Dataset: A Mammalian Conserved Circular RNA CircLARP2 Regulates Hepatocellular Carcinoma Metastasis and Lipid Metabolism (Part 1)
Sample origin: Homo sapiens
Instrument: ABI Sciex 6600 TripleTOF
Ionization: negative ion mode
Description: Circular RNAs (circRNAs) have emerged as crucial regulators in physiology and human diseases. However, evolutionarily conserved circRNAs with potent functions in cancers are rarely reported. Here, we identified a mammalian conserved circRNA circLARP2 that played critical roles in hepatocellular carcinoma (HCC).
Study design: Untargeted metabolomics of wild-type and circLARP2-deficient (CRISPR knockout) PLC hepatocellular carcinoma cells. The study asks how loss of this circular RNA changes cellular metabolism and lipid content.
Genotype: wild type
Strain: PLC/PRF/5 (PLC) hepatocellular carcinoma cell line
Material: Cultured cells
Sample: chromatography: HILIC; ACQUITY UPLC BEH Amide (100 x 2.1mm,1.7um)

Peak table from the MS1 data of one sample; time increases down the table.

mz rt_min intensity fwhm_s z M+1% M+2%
943.4990 8.01 5.5e5 8 1 58 30
792.5428 8.01 5.0e5 8 1 44 -
845.5337 8.01 4.2e5 19 1 60 -
803.5112 8.01 3.2e5 8 1 52 39
1011.4853 8.01 2.8e5 7 1 55 -
737.5231 8.01 2.3e5 10 - - -
1079.4727 8.01 1.4e5 6 - - -
875.5111 8.03 8.2e5 8 1 47 16
735.5244 8.03 6.2e5 8 - - -
898.5638 8.03 4.3e5 7 1 45 -
1549.1020 8.03 3.6e5 5 1 74 -
745.1817 8.03 2.4e5 6 - - -
796.5231 8.03 2.3e5 11 - - -
1582.0812 8.03 2.2e5 5 1 98 -
686.4797 8.03 2.0e5 9 - - -
1508.0578 8.03 1.8e5 5 - - -
891.4794 8.03 1.4e5 9 - - -
896.4701 8.03 1.4e5 11 - - -
897.5024 8.03 1.3e5 5 - - -
236.1055 8.03 1.1e5 26 - - -
790.5301 8.03 1.0e5 7 - - -
1514.0954 8.04 5.1e5 6 1 102 51
828.4823 8.04 3.9e5 9 - - -
745.9076 8.04 1.3e5 6 - - -
339.2005 8.04 1.1e5 23 - - -
1356.8042 8.06 1.1e6 7 1 73 33
1449.0674 8.06 9.7e5 6 1 91 40
694.5057 8.06 2.1e5 8 - - -
1586.0483 8.06 2.0e5 6 - - -
1517.0578 8.08 4.6e5 6 1 70 41
526.4489 8.08 1.8e5 6 - - -
738.4855 8.10 5.2e5 7 1 65 43
704.4673 8.10 3.5e5 5 1 37 98
761.5178 8.10 1.5e5 11 - - -
1553.0705 8.10 1.5e5 4 - - -
800.4818 8.10 1.3e5 4 - - -
904.6036 8.11 1.2e6 7 1 42 16
1452.0309 8.11 9.3e5 6 1 92 46
878.4741 8.11 5.6e5 8 1 53 -
1520.0193 8.11 4.0e5 7 1 106 -
946.4612 8.11 3.6e5 8 1 50 -
765.5053 8.11 2.8e5 9 - - -
748.8824 8.11 2.4e5 6 - - -
862.4951 8.11 2.2e5 7 - - -
748.1328 8.11 2.1e5 9 - - -
1511.0173 8.11 2.0e5 5 1 71 -
837.5490 8.11 2.0e5 6 - - -
1589.0100 8.11 1.5e5 4 - - -
925.5820 8.11 1.4e5 4 - - -
858.5968 8.13 4.4e5 5 1 65 -
952.4780 8.13 3.7e5 8 1 53 -
763.5631 8.13 3.6e5 6 1 52 -
972.5905 8.13 1.5e5 5 - - -
689.4447 8.13 1.2e5 6 - - -
1629.0230 8.15 3.4e5 6 1 80 60
928.5198 8.15 1.3e5 4 - - -
1536.0316 8.15 1.2e5 6 - - -
901.5093 8.16 1.1e6 8 1 45 14
1561.0361 8.16 7.4e5 6 1 77 47
1537.0348 8.16 3.2e5 8 1 94 -
866.5194 8.16 2.7e5 9 1 55 -
760.5523 8.16 2.4e5 10 - - -
922.4871 8.16 1.6e5 6 - - -
1714.0269 8.16 1.4e5 4 - - -
401.0787 8.16 1.1e5 4 - - -
993.4966 8.18 9.6e5 6 1 51 -
987.4798 8.18 6.6e5 6 1 53 -
1153.7253 8.18 4.8e5 7 1 64 35
1716.0461 8.18 4.2e5 6 1 95 91
854.4977 8.18 3.6e5 9 1 62 -
1692.0479 8.18 3.2e5 4 1 89 -
820.5178 8.18 3.1e5 10 - - -
786.5317 8.18 3.0e5 12 - - -
1055.4664 8.18 2.4e5 6 1 68 -
915.4801 8.18 2.4e5 6 - - -
1558.0745 8.18 1.8e5 4 - - -
734.4835 8.20 9.9e5 13 1 45 12
758.5439 8.20 4.4e5 7 1 36 -
1061.4830 8.20 3.6e5 5 - - -
738.5141 8.20 3.3e5 8 1 45 -
942.4974 8.22 2.3e5 16 - - -
969.4970 8.22 2.2e5 8 1 56 83
1742.0620 8.23 3.5e5 6 1 107 -
712.5393 8.23 3.1e5 7 - - -
782.5581 8.23 2.7e5 6 1 59 -
693.4727 8.23 2.3e5 6 - - -
1587.0520 8.25 7.6e5 8 1 74 36
1478.0458 8.25 4.1e5 7 1 61 41
1368.8052 8.25 2.5e5 8 1 72 -
764.5008 8.25 2.4e5 5 - - -
1655.0409 8.25 2.1e5 10 1 106 -
1720.0717 8.25 1.3e5 7 - - -
1504.0632 8.27 4.5e5 8 1 105 -
552.4650 8.27 2.5e5 5 - - -
1082.4850 8.27 2.1e5 9 - - -
874.5636 8.29 9.2e5 20 - - -
884.0044 8.29 4.0e5 8 1 42 -
778.5627 8.29 2.6e5 7 - - -
311.0205 8.29 2.5e5 15 - - -
1617.0289 8.29 1.8e5 6 1 143 -
